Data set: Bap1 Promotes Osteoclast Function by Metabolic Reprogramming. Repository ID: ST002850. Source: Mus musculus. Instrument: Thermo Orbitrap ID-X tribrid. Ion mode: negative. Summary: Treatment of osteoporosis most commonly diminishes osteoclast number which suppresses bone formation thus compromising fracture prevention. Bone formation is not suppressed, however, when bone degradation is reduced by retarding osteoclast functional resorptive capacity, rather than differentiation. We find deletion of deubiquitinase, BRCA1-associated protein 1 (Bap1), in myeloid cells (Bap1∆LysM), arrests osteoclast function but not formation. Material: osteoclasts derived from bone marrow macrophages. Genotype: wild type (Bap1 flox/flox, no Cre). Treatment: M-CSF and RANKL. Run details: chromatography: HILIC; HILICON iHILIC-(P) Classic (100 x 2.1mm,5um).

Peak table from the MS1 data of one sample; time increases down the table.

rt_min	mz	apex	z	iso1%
0.47	87.009	1.3e4	-	-
0.47	141.067	1.4e3	-	-
0.50	95.980	2.7e4	-	-
0.50	104.025	5.3e3	-	-
0.50	302.928	1.6e3	-	-
0.50	396.866	1.5e3	-	-
0.50	228.161	1.3e3	-	-
0.50	165.041	1.3e3	-	-
0.53	172.958	2.5e4	-	-
0.53	198.954	1.1e4	-	-
0.53	232.925	5.4e3	-	-
0.53	273.883	4.5e3	-	-
0.53	275.935	3.8e3	-	-
0.53	440.873	3.6e3	1	42
0.53	335.902	3.2e3	-	-
0.53	174.957	3.1e3	-	-
0.53	112.999	2.4e3	-	-
0.53	358.880	2.4e3	-	-
0.53	350.861	2.3e3	-	-
0.53	158.082	2.2e3	-	-
0.53	260.918	2.0e3	-	-
0.53	439.876	1.6e3	-	-
0.53	270.889	1.4e3	-	-
0.53	134.973	1.3e3	-	-
0.53	310.902	1.3e3	-	-
0.56	276.932	1.7e4	-	-
0.56	336.898	1.3e4	-	-
0.56	298.914	3.8e3	-	-
0.56	168.050	3.8e3	-	-
0.56	196.903	3.4e3	-	-
0.56	155.947	2.8e3	-	-
0.56	280.903	2.3e3	-	-
0.56	187.061	2.1e3	-	-
0.56	274.881	1.9e3	-	-
0.56	229.108	1.5e3	-	-
0.56	176.895	1.4e3	-	-
0.56	414.875	1.3e3	-	-
0.56	151.076	1.2e3	-	-
0.60	138.031	2.9e3	-	-
0.60	247.119	1.3e3	-	-
0.63	116.025	4.0e3	-	-
0.63	117.056	2.3e3	-	-
0.63	396.865	1.7e3	-	-
0.66	272.883	2.6e4	-	-
0.66	82.041	7.1e3	-	-
0.66	114.934	4.9e3	-	-
0.66	164.035	2.2e3	-	-
0.66	379.909	2.0e3	-	-
0.66	196.904	2.0e3	-	-
0.66	79.030	1.9e3	-	-
0.66	216.854	1.5e3	-	-
0.66	229.145	1.4e3	-	-
0.66	189.077	1.4e3	-	-
0.66	92.034	1.4e3	-	-
0.66	131.091	1.3e3	-	-
0.69	154.947	2.7e4	-	-
0.69	99.926	1.8e4	-	-
0.69	195.906	1.6e4	1	11
0.69	258.921	1.4e4	-	-
0.69	80.965	7.6e3	-	-
0.69	192.911	5.6e3	-	-
0.69	208.935	4.8e3	-	-
0.69	197.958	3.4e3	-	-
0.69	257.925	3.2e3	-	-
0.69	337.898	3.1e3	-	-
0.69	173.957	2.7e3	-	-
0.69	259.921	2.4e3	-	-
0.69	220.936	2.2e3	-	-
0.69	210.932	2.1e3	-	-
0.69	175.061	2.1e3	-	-
0.69	156.041	2.1e3	-	-
0.69	350.860	2.0e3	-	-
0.69	231.088	2.0e3	-	-
0.69	194.940	1.9e3	-	-
0.69	140.035	1.6e3	-	-
0.69	316.890	1.5e3	-	-
0.69	184.098	1.4e3	-	-
0.69	291.145	1.4e3	-	-
0.69	227.129	1.3e3	-	-
0.69	115.030	1.3e3	-	-
0.72	117.929	1.2e4	-	-
0.72	99.045	4.8e3	-	-
0.72	155.071	4.4e3	-	-
0.72	100.926	1.8e3	-	-
0.72	585.345	1.6e3	-	-
0.76	102.056	5.4e3	-	-
0.76	253.087	2.1e3	-	-
0.82	462.258	2.8e4	-	-
0.82	68.014	1.0e4	-	-
0.84	535.284	3.4e4	-	-
0.84	797.538	3.1e4	-	-
0.84	798.531	2.7e4	-	-
0.84	88.004	1.1e4	-	-
0.87	871.540	3.5e4	-	-
0.87	784.510	3.5e4	-	-
0.87	98.395	3.0e4	-	-
0.87	121.041	2.9e4	-	-
0.87	96.977	2.8e4	-	-
0.87	243.197	2.7e4	-	-
0.87	285.243	2.7e4	-	-
